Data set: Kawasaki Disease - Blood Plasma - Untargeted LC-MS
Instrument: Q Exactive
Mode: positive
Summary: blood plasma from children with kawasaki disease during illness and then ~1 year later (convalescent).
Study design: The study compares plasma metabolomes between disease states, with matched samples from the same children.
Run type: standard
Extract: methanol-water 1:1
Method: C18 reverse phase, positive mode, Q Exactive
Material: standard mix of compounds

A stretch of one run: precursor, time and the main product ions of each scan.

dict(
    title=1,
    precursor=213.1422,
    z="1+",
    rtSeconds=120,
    mz=[213.1418, 145.0429, 195.1315, 129.0480, 179.0997, 84.9598, 149.9394, 197.1105, 71.9204, 150.9678],
    abundance=[100, 34, 27, 19, 10, 8, 8, 6, 5, 5]
)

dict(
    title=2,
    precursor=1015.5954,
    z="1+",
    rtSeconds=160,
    mz=[462.2679, 337.2528, 126.0220, 319.2420, 480.2751, 227.1435, 209.1325, 208.0643, 213.1642, 227.1798, 199.1484, 498.2878, 91.8854, 107.0856, 464.2841, 121.1013, 185.1336, 159.1179, 211.1489, 157.1011, 241.1953, 225.1627, 91.8803, 161.1325, 293.2256, 894.9037, 183.1179, 81.0699],
    abundance=[100, 48, 37, 27, 19, 18, 17, 15, 9, 9, 8, 7, 5, 5, 5, 5, 5, 5, 4, 3, 3, 3, 3, 3, 3, 3, 3, 3]
)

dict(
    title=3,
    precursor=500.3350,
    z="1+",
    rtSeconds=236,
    mz=[500.3350, 91.8814, 127.8715, 56.9833, 98.1143, 225.9539],
    abundance=[100, 11, 8, 8, 8, 7]
)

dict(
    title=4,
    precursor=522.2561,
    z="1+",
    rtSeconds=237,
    mz=[522.2568, 504.2451, 378.2603, 134.0314, 372.3865, 319.9802, 172.9270, 88.0584],
    abundance=[100, 43, 3, 3, 3, 3, 3, 2]
)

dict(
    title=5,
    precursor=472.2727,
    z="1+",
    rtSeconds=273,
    mz=[449.2593, 431.2486, 80.9480, 413.2371, 96.0045],
    abundance=[100, 41, 21, 17, 5]
)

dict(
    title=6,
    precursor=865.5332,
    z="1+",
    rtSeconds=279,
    mz=[80.9481, 473.2413, 437.2661, 189.0735, 169.0281, 391.9666, 61.0243, 74.8892],
    abundance=[100, 41, 15, 4, 3, 3, 3, 3]
)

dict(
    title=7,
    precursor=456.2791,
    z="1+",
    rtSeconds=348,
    mz=[433.2643, 451.2739, 415.2509, 80.9479, 412.2493, 317.9207, 151.9027, 244.2867, 54.9310],
    abundance=[100, 75, 28, 13, 8, 7, 7, 7, 6]
)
